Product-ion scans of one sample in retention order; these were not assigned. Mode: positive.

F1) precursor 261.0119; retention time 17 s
80.9484	100
82.9454	26
203.0536	41

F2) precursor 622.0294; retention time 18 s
162.0504	3
203.0546	14
212.9185	4
213.0015	5
226.0442	7
227.9326	4
228.9700	3
229.9220	3
234.9816	18
246.9230	3
248.9151	3
269.9383	5
289.9326	3
329.9590	4
331.9524	4
393.9740	3
413.9851	4
455.9860	4
540.0170	7
541.0116	4
558.0117	7
622.0308	100

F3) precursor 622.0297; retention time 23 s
164.9189	3
203.0536	4
212.9171	7
227.9227	5
243.9414	3
245.9394	6
247.9356	3
265.9499	2
267.9415	3
269.9367	5
287.9509	4
289.9423	5
331.9543	4
393.9717	4
413.9736	3
415.9706	3
455.9886	4
475.9910	2
477.9892	5
540.0009	13
558.0119	3
622.0302	100

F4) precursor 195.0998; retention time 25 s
86.0864	13
113.9634	11
116.0689	10
116.1078	13
117.9601	12
118.0892	8
128.9201	14
133.9524	13
149.0263	14
162.9906	16
169.0305	12
170.0458	17
177.0816	17
185.0432	11
195.0960	100

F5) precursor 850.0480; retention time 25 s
80.9486	4
127.9923	5
153.0046	5
155.9796	5
227.9261	8
228.9181	6
232.0932	5
234.9855	5
235.9722	5
245.9355	7
247.9285	4
266.9271	4
299.9237	5
328.9719	4
471.9676	7
472.9668	5
523.9446	6
609.8057	5
675.9738	14
693.9930	5
808.0027	100
809.0054	27

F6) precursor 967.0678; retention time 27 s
151.9896	5
164.9181	5
212.9167	8
239.1391	5
245.9322	8
250.9146	9
286.9099	6
301.9226	6
318.9369	5
321.9314	12
431.9484	5
433.9500	7
565.9675	6
569.4802	5
677.9972	10
748.9753	6
789.9978	15
791.0015	5
922.0149	100
922.1605	6
923.0104	22
924.0108	7

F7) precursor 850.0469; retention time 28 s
98.9218	4
185.9472	7
203.0533	10
212.9125	4
227.9220	17
228.9086	15
236.9610	5
247.9314	6
285.7800	5
299.9294	6
321.9322	4
411.9304	5
431.9503	4
460.9893	4
543.9528	5
625.7280	4
648.9117	4
656.0003	4
712.7606	4
807.9988	100
808.9957	21
850.0431	7

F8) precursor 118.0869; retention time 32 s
90.9490	5
118.0866	100

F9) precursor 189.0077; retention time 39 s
79.0551	14
84.9597	100
86.9521	13
86.9928	12
97.9667	13
100.0760	13
100.9932	8
113.9641	24
115.0072	9
117.9544	9
118.9410	12
125.9877	12
129.0764	13
130.9698	16
133.0663	10
133.9594	9
143.9956	20
159.9679	14
162.9674	8
163.0177	10
173.1043	9
174.1197	8

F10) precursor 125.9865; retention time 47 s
82.0635	8
84.9602	100
88.9306	9
89.9392	10
92.0111	10
98.0656	12
102.9739	11
105.0384	9
106.9430	10
108.9848	9
109.0282	6
109.1061	14

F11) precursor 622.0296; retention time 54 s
186.9668	3
212.9145	2
232.9254	2
246.9216	3
247.9329	3
250.9113	2
254.9248	4
267.9436	4
269.9374	4
287.9482	5
289.9381	3
290.9283	3
311.9468	3
331.9562	3
333.9486	2
351.9561	3
352.9496	3
413.9839	3
475.9887	5
477.9879	4
540.0052	10
622.0300	100

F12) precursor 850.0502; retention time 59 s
98.9955	6
125.9932	5
129.9444	5
154.9977	7
163.9443	5
227.9256	7
228.1307	6
245.9425	9
299.9301	9
326.9985	5
387.9702	5
431.9188	6
471.9427	6
543.9641	5
563.9865	5
568.9590	5
580.1890	5
676.0005	9
808.0008	100
809.0143	16
810.0057	12
850.0450	44

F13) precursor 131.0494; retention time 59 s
84.9602	53
86.0981	17
88.0227	16
103.0535	100
113.9664	14
125.0845	5
125.9612	9
128.9484	9
131.0495	22

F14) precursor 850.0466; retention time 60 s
135.0034	6
164.9240	6
232.9735	6
245.8143	5
245.9310	11
316.9278	7
319.9383	10
335.0229	5
348.9724	5
391.9630	5
439.9974	5
449.9510	5
452.9376	11
472.9497	6
563.9614	10
647.8737	5
658.0034	6
675.9733	10
695.9831	6
789.9286	6
808.0025	100
809.0143	18

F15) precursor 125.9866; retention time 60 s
79.0529	4
81.0713	9
84.9603	100
108.0437	5

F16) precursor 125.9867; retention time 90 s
79.0183	15
80.8753	3
81.0688	9
82.0550	7
84.9601	100
86.9664	7
88.9564	7
102.9702	9
109.0294	6
115.9598	7
116.9379	4

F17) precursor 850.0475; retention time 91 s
165.9475	5
167.9334	6
175.9868	5
210.9191	5
212.9153	6
234.9697	7
245.9393	8
250.9177	9
256.9720	5
299.9215	6
309.9711	6
412.9906	5
465.7303	5
552.9977	6
553.8433	5
574.1262	5
671.3616	5
716.0147	5
807.9041	5
808.0012	100
809.0108	16
850.0414	16

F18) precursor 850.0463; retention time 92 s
154.9985	6
156.9845	7
228.9124	11
237.9442	6
244.9232	9
245.9414	11
316.9818	9
319.9336	28
323.9078	9
382.9487	7
459.0030	6
486.8611	7
491.1746	8
500.9937	7
532.0409	8
544.9547	6
562.9393	6
583.9700	10
676.9811	9
807.9963	100
808.9988	24
850.0539	16

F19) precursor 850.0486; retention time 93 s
227.9267	16
266.9279	6
274.9692	5
281.0500	5
299.9298	6
301.9153	5
316.1083	6
370.9241	5
431.9496	6
451.9466	5
607.5336	5
675.9689	10
677.0026	5
719.3540	5
729.5425	6
750.3843	8
756.2235	7
760.9288	6
807.8887	5
807.9975	100
809.0132	23
850.0449	22

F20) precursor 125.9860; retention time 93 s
80.9826	10
81.0623	2
84.9594	100
86.0127	8
97.0047	5
102.9734	18
106.9461	18
116.9384	7

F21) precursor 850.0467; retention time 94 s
132.9860	6
144.0272	7
166.0266	5
216.9687	5
246.9584	6
299.9264	7
359.9371	5
381.9299	5
411.9421	5
472.9499	5
478.4891	5
503.9727	5
541.7234	6
561.3529	6
657.8503	6
675.9798	15
695.9803	8
705.9047	7
768.1501	5
808.0058	100
808.5959	6
809.0157	14

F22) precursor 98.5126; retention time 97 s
81.9392	6
86.0035	9
87.0050	44
96.0087	100

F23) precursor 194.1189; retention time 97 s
116.9948	3
120.0441	9
125.9194	7
130.9619	11
132.0093	9
135.0433	62
137.0552	8
138.9492	5
144.9946	8
147.1271	7
151.0953	12
153.0062	8
154.9566	7
169.0094	8
170.0067	8
171.0144	9
172.9876	13
174.9931	15
187.9375	6
190.9948	4
194.1202	100

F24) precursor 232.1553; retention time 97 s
84.0452	12
84.9594	31
85.0288	51
102.9702	17
107.9520	17
126.9705	13
131.0566	12
140.0168	14
158.9712	10
160.9500	14
162.0102	10
163.0292	16
168.9496	28
172.0702	12
181.0413	31
187.1455	14
190.9813	17
208.0123	18
213.0201	25
215.1518	12
224.0503	15
232.1571	100

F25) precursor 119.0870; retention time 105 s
83.0365	31
86.0070	35
87.0043	55
96.9965	33
99.0176	31
101.9417	35
104.0376	23
105.0390	100
112.9718	22
116.0249	35
119.0903	45

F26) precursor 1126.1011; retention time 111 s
146.0591	16
159.0906	4
188.0712	100
189.0748	11
190.0806	4
205.0982	88
206.0980	10
227.0867	3
229.9235	3
547.1458	2
790.0001	8
790.9945	2
922.0110	30
923.0135	5
924.0184	3
943.9855	9
944.9935	3

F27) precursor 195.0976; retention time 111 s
82.0640	14
89.0556	21
111.9469	19
118.0643	39
121.0274	36
131.9507	14
134.0994	26
135.0448	100
135.9638	16
136.0487	9
136.0766	17
138.0669	31
169.9400	11
170.9761	8
179.0629	11
180.0741	13
192.0099	15

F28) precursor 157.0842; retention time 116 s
84.9587	11
87.0453	8
107.0497	10
112.1127	24
112.9826	9
114.9756	10
116.9770	12
117.0578	11
125.0015	12
125.0632	12
128.9495	13
132.0811	24
139.0722	9
157.0855	100

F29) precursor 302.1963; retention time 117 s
79.0548	9
102.0909	33
102.1193	8
111.1199	12
123.1159	9
124.1192	5
162.9695	7
167.1014	6
173.0806	6
184.1629	7
203.0022	8
208.0051	6
211.0676	8
213.1531	12
235.0471	8
239.0065	10
248.0818	11
249.0883	12
279.8457	7
283.1387	11
283.2499	8
302.1927	100

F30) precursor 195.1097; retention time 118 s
81.0702	16
107.0505	5
121.0283	8
131.9738	7
135.0429	34
136.0459	8
137.0973	11
149.9403	7
152.0417	12
152.9325	7
154.9946	14
167.0830	5
170.1295	14
172.9747	7
174.0467	7
176.9191	7
177.0218	3
184.0931	6
195.1134	100

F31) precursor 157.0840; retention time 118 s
83.0487	5
89.9365	13
90.9445	13
93.0682	16
99.0406	15
114.9683	15
119.9433	12
126.9747	11
133.0192	13
135.9441	12
139.1107	13
139.9488	10
142.0238	15
145.0137	16
146.9822	17
157.0835	100

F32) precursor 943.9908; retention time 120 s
181.0803	14
326.9399	22
339.0502	24
340.9315	29
398.4026	23
446.9810	15
457.9389	22
461.0451	17
504.1961	19
517.0399	16
590.0766	17
624.1166	19
647.8271	19
702.9246	15
717.1482	21
784.4217	19
806.7896	21
815.4623	22
830.3315	21
837.0712	20
861.0253	15
943.9804	100

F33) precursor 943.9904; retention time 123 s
91.0380	10
188.9429	16
216.1091	12
307.9823	10
345.0635	15
349.1017	17
468.7060	10
525.0028	16
547.9485	14
575.7916	14
639.2651	12
641.8113	12
677.9081	12
679.8596	14
704.0040	10
720.9371	11
738.8903	13
748.9655	13
754.3046	12
841.4648	14
844.7972	16
943.9918	100

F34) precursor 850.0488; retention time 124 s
167.9336	5
175.0328	6
175.9866	11
229.9215	6
233.9632	5
235.9879	6
245.9332	9
247.9371	12
248.9262	6
340.9235	6
348.9668	5
432.9508	6
447.9193	7
451.9576	10
624.8873	6
672.9393	8
693.9997	11
719.5101	6
791.4777	6
807.9990	100
809.0002	20
850.0552	22

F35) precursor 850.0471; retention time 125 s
167.9364	5
173.9916	6
175.9894	6
182.9774	7
196.0995	6
225.9443	8
226.1248	5
230.9234	5
243.0619	5
245.9356	6
289.9438	6
319.9315	6
512.7591	6
547.4869	6
655.9810	8
675.9875	7
807.8707	6
807.9953	100
808.9683	11
809.0112	16
810.0208	5
810.9910	5

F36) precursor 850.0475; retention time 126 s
216.9556	8
227.9190	5
245.9370	12
250.9214	4
319.9337	5
324.9468	5
326.9494	6
348.9771	5
430.0265	4
493.2142	4
523.9517	5
526.0399	5
553.1290	4
563.9659	7
628.2980	4
630.9267	4
631.8317	5
675.9879	7
792.7031	5
808.0032	100
809.0052	31
850.0441	13

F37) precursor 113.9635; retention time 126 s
87.0183	6
87.0446	7
89.0005	5
90.9482	31
92.0013	8
97.0670	6
100.9460	6
108.9578	6
113.9627	100

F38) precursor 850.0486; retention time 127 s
80.9442	3
128.1169	5
149.9720	4
161.0169	5
186.9608	3
192.9891	3
225.9336	4
227.0987	6
227.9348	3
245.9323	7
270.9705	3
311.9854	4
325.0177	4
534.9454	3
568.8293	4
633.2997	4
721.7921	3
748.2485	6
770.9366	4
808.0015	100
809.0021	20
850.0609	11

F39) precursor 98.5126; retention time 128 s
78.0000	39
82.0728	16
86.0074	13
86.0152	18
87.0039	61
96.0082	100

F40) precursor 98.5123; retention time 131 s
76.9337	12
77.9979	18
87.0041	100
88.0199	5
88.9542	8
90.9479	8
96.0095	87
96.0542	6

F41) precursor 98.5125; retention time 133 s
77.9995	18
82.9964	21
86.0051	12
87.0050	100
88.0238	22
94.0330	3
96.0104	69

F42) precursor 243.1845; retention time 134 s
100.9658	10
102.0917	42
105.0369	29
113.9649	16
123.1182	40
124.1217	10
128.0858	10
140.9662	10
141.8779	9
141.9615	28
157.0221	12
159.9703	23
161.0165	11
163.9852	11
185.0477	13
185.9842	27
201.9738	12
209.1487	12
211.0796	15
211.1328	11
214.8248	14
243.1824	100

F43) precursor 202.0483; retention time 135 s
84.9598	7
88.9473	7
97.0674	5
105.0193	10
131.9742	19
137.9684	21
138.9620	11
141.9616	28
158.0166	9
159.9727	45
162.9906	8
178.9735	17
180.9838	6
181.0441	11
183.1370	7
187.9802	8
193.9888	8
196.9959	13
197.0256	14
202.0494	100

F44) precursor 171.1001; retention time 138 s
84.9596	4
85.0319	7
85.9626	6
88.9526	8
105.0331	7
110.0548	6
111.0809	7
113.0263	7
113.9828	7
128.9482	7
130.0047	9
146.9574	9
147.0221	6
148.0026	4
153.0957	8
162.0521	6
167.9490	10
168.0229	7
169.0533	9
171.1005	100

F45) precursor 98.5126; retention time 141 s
81.9593	5
85.9976	9
87.0036	100
87.9912	3
88.0062	26
95.0123	5
96.0100	66

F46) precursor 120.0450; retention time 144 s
92.0517	23
105.0397	9
108.0156	4
113.9637	3
120.0462	100

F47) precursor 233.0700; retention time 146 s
79.0535	13
91.0577	15
125.9880	23
129.0287	17
133.0164	17
136.9575	17
147.0307	25
148.0316	13
150.8125	14
155.1042	17
163.0268	23
165.0427	25
169.0954	19
181.0432	24
187.0651	20
195.0956	14
205.0789	34
212.9935	18
221.0418	15
223.0845	47
229.0205	16
233.0682	100

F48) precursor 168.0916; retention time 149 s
84.9599	100
99.0286	15
100.9901	15
109.0658	15
113.1084	18
115.9537	12
121.0639	14
125.9873	46
129.0707	12
139.1062	8
143.9979	51
150.1202	6
150.9394	13
151.0973	15
154.1904	6
157.0544	13
157.9884	13
162.0078	11

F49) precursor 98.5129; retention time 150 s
76.0175	11
78.0001	9
87.0035	57
87.0757	8
87.0970	9
88.0058	17
89.0008	10
95.0105	11
95.0309	10
96.0101	100

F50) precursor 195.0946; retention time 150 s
112.9914	35
113.0627	42
113.9642	36
122.0687	45
125.0215	53
126.9721	27
131.9759	36
132.9916	25
135.0423	100
137.0635	36
138.0691	100
147.0012	23
152.9383	38
155.0496	42
159.1337	29
175.9420	24
177.0315	48
178.0749	46
179.0012	21
179.2002	68
188.0781	24
190.9980	24

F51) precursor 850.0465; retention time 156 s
155.9859	4
164.9577	5
166.9595	4
227.9347	5
228.9104	6
229.9216	7
235.9183	4
243.9408	5
291.9366	6
319.9329	5
423.0182	4
434.9650	4
451.9484	6
456.0226	4
460.9977	5
473.0175	5
581.9016	5
583.9698	5
807.9312	5
808.0055	100
809.0098	10
850.0396	14

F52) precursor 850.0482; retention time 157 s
166.9552	4
177.9935	3
232.9830	13
233.9071	3
235.1302	5
250.9973	4
258.9888	3
292.9337	4
323.9772	4
472.9759	6
523.9453	4
543.9567	5
563.9838	6
658.4172	7
660.9338	4
675.9780	12
689.0116	4
730.9276	4
737.0056	4
808.0046	100
809.0081	11
850.0425	8

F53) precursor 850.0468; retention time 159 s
126.9754	9
212.9197	11
228.9121	12
232.9825	14
236.9598	10
245.9356	8
246.9191	12
248.9203	18
255.9898	7
299.9257	12
406.8918	7
443.9930	8
451.9630	7
478.8693	7
491.9027	12
543.9509	7
592.0230	8
706.7507	7
782.1586	8
808.0041	100
808.9955	17
850.0346	15

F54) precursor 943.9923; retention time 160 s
149.1084	10
232.9846	13
254.9982	10
291.1596	11
394.9801	11
401.0112	11
412.9160	15
442.9727	12
456.6740	12
461.0744	12
476.1004	12
484.9518	14
604.8812	17
637.9244	11
765.8040	12
773.3649	10
774.7700	14
806.1732	10
815.5187	10
869.9019	14
901.9886	12
944.0007	100

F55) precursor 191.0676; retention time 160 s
80.9998	35
84.9597	51
88.9567	45
108.9852	29
120.9799	56
147.0471	51
150.0923	51
163.0320	65
169.9662	37
191.0660	100

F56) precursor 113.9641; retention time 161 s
90.0014	17
90.9469	60
102.9400	13
113.9634	100

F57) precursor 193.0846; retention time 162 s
82.9337	27
88.0153	42
107.0501	71
122.0986	37
132.0768	28
134.0571	35
135.0442	100
135.1163	33
153.9810	36
157.9649	20
164.1069	23
165.0784	29
171.7865	57
171.9413	34

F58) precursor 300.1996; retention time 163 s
81.0683	16
102.0897	8
123.1181	29
124.1188	8
139.8892	8
143.0927	27
149.9431	7
159.0676	12
193.1403	95
202.1073	9
210.9864	9
216.1242	39
217.1250	8
218.1230	8
230.1382	17
245.1518	19
250.1555	55
251.1633	8
264.9666	8
272.1710	8
291.9466	9
300.1986	100

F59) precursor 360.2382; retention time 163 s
102.0936	9
123.1148	15
124.0069	8
130.0897	8
145.0498	9
146.1199	38
159.0640	9
184.1720	10
188.9762	8
205.0381	6
220.1205	9
228.1819	5
228.9332	5
239.9783	7
244.9751	8
281.0002	7
281.9326	11
287.0801	9
288.1463	6
289.0390	6
330.2258	5
360.2395	100

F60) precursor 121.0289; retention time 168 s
87.0013	2
95.0074	5
98.9464	3
99.0157	10
105.0723	15
106.0350	8
108.0332	6
118.0536	8
118.9449	8
121.0279	100

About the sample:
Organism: Homo sapiens
Acquired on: maXis 4G
Study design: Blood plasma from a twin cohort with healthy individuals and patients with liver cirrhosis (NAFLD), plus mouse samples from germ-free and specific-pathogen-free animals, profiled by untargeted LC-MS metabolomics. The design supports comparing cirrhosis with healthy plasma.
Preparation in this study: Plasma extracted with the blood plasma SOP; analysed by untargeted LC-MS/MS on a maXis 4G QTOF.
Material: blood plasma
Clinical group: healthy
Study: Nobel twin study blood plasma
Repository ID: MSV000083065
